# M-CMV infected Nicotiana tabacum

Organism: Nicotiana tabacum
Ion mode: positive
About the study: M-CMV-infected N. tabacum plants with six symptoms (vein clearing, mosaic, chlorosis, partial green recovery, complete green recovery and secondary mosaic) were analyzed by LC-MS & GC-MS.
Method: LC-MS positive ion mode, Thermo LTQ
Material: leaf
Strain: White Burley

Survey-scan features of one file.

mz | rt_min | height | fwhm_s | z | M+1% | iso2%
429.3 | 5.02 | 1.3e4 | 5 | - | - | -
244.2 | 5.03 | 6.9e4 | 2 | - | - | -
271.3 | 5.03 | 4.5e4 | 2 | - | - | -
810.6 | 5.03 | 2.5e4 | 4 | - | - | -
811.5 | 5.03 | 2.4e4 | 4 | - | - | -
879.2 | 5.03 | 1.6e4 | 1 | - | - | -
297.0 | 5.03 | 1.3e4 | 4 | - | - | -
683.4 | 5.03 | 1.3e4 | 5 | - | - | -
251.3 | 5.04 | 4.3e4 | 3 | - | - | -
232.1 | 5.04 | 2.8e4 | 13 | - | - | -
669.7 | 5.04 | 2.3e4 | 3 | - | - | -
237.2 | 5.04 | 2.0e4 | 10 | - | - | -
193.1 | 5.04 | 1.6e4 | 9 | - | - | -
616.3 | 5.04 | 1.4e4 | 5 | - | - | -
767.5 | 5.04 | 1.3e4 | 3 | - | - | -
527.8 | 5.04 | 1.3e4 | 5 | - | - | -
664.3 | 5.04 | 1.3e4 | 3 | - | - | -
317.4 | 5.05 | 7.3e4 | 2 | - | - | -
327.5 | 5.05 | 6.3e4 | 2 | - | - | -
272.3 | 5.05 | 3.7e4 | 4 | - | - | -
352.2 | 5.05 | 2.9e4 | 2 | - | - | -
379.4 | 5.05 | 2.3e4 | 3 | - | - | -
412.4 | 5.05 | 1.8e4 | 6 | - | - | -
273.4 | 5.05 | 1.6e4 | 4 | - | - | -
417.4 | 5.05 | 1.4e4 | 5 | - | - | -
264.2 | 5.05 | 1.4e4 | 7 | - | - | -
410.4 | 5.05 | 1.3e4 | 5 | - | - | -
318.4 | 5.05 | 6.0e4 | 2 | 1 | 33 | -
483.4 | 5.05 | 4.3e4 | 2 | 1 | 32 | -
478.3 | 5.05 | 3.0e4 | 2 | 1 | 36 | -
314.4 | 5.05 | 2.7e4 | 4 | - | - | -
360.2 | 5.05 | 2.6e4 | 6 | - | - | -
336.3 | 5.05 | 1.5e4 | 10 | - | - | -
432.2 | 5.06 | 3.7e4 | 3 | - | - | -
644.6 | 5.06 | 2.3e4 | 2 | - | - | -
990.8 | 5.06 | 2.2e4 | 2 | - | - | -
431.5 | 5.06 | 1.4e4 | 3 | - | - | -
638.3 | 5.07 | 3.9e4 | 3 | 1 | 40 | -
257.2 | 5.07 | 3.8e4 | 2 | - | - | -
274.4 | 5.07 | 3.4e4 | 3 | - | - | -
643.5 | 5.07 | 2.8e4 | 3 | - | - | -
374.4 | 5.07 | 2.5e4 | 3 | - | - | -
480.5 | 5.07 | 2.5e4 | 3 | - | - | -
481.4 | 5.07 | 2.1e4 | 3 | - | - | -
440.3 | 5.07 | 1.7e4 | 5 | - | - | -
457.5 | 5.07 | 1.6e4 | 7 | - | - | -
270.3 | 5.07 | 1.4e4 | 12 | - | - | -
597.7 | 5.07 | 1.3e4 | 2 | - | - | -
88.0 | 5.07 | 4.4e4 | 35 | - | - | -
230.1 | 5.07 | 3.5e4 | 2 | - | - | -
297.2 | 5.07 | 3.2e4 | 3 | - | - | -
365.4 | 5.07 | 2.6e4 | 6 | - | - | -
713.4 | 5.07 | 1.6e4 | 3 | - | - | -
229.2 | 5.07 | 1.6e4 | 6 | - | - | -
598.3 | 5.07 | 1.5e4 | 5 | - | - | -
468.4 | 5.07 | 1.4e4 | 4 | - | - | -
467.4 | 5.07 | 1.4e4 | 15 | - | - | -
802.6 | 5.07 | 1.4e4 | 14 | - | - | -
786.1 | 5.07 | 1.3e4 | 4 | - | - | -
877.8 | 5.07 | 1.3e4 | 10 | - | - | -
312.2 | 5.08 | 6.7e4 | 2 | - | - | -
397.2 | 5.08 | 4.5e4 | 2 | 1 | 27 | -
402.3 | 5.08 | 4.4e4 | 3 | - | - | -
213.2 | 5.08 | 3.1e4 | 2 | - | - | -
250.2 | 5.08 | 2.4e4 | 3 | - | - | -
598.7 | 5.08 | 2.2e4 | 5 | - | - | -
699.5 | 5.08 | 2.1e4 | 2 | - | - | -
625.6 | 5.08 | 1.8e4 | 5 | - | - | -
446.3 | 5.08 | 1.6e4 | 4 | - | - | -
878.8 | 5.08 | 1.4e4 | 3 | - | - | -
853.4 | 5.08 | 1.3e4 | 6 | - | - | -
659.5 | 5.09 | 4.0e4 | 2 | - | - | -
840.6 | 5.09 | 2.1e4 | 4 | - | - | -
857.8 | 5.09 | 1.4e4 | 3 | - | - | -
583.5 | 5.09 | 1.4e4 | 8 | - | - | -
359.3 | 5.10 | 5.9e4 | 2 | - | - | -
981.9 | 5.10 | 2.4e4 | 3 | - | - | -
403.4 | 5.10 | 2.1e4 | 5 | - | - | -
931.7 | 5.10 | 1.3e4 | 6 | - | - | -
381.4 | 5.10 | 2.9e4 | 2 | - | - | -
292.4 | 5.10 | 2.1e4 | 2 | - | - | -
320.3 | 5.10 | 2.0e4 | 3 | - | - | -
258.2 | 5.10 | 1.9e4 | 10 | - | - | -
726.5 | 5.10 | 1.5e4 | 4 | - | - | -
715.6 | 5.11 | 4.3e4 | 2 | 1 | 46 | -
710.3 | 5.11 | 3.6e4 | 2 | - | - | -
879.9 | 5.11 | 2.9e4 | 4 | - | - | -
717.8 | 5.11 | 2.3e4 | 2 | 1 | 68 | -
903.3 | 5.11 | 2.2e4 | 2 | - | - | -
509.5 | 5.11 | 2.1e4 | 2 | - | - | -
396.5 | 5.11 | 2.1e4 | 6 | - | - | -
668.4 | 5.11 | 2.0e4 | 7 | - | - | -
792.6 | 5.11 | 1.8e4 | 5 | - | - | -
624.9 | 5.11 | 1.6e4 | 1 | - | - | -
527.5 | 5.11 | 1.5e4 | 6 | - | - | -
504.2 | 5.11 | 1.4e4 | 5 | - | - | -
739.7 | 5.11 | 1.3e4 | 9 | - | - | -
315.1 | 5.12 | 4.6e4 | 2 | - | - | -
254.2 | 5.12 | 4.0e4 | 2 | - | - | -
637.6 | 5.12 | 2.0e4 | 10 | - | - | -
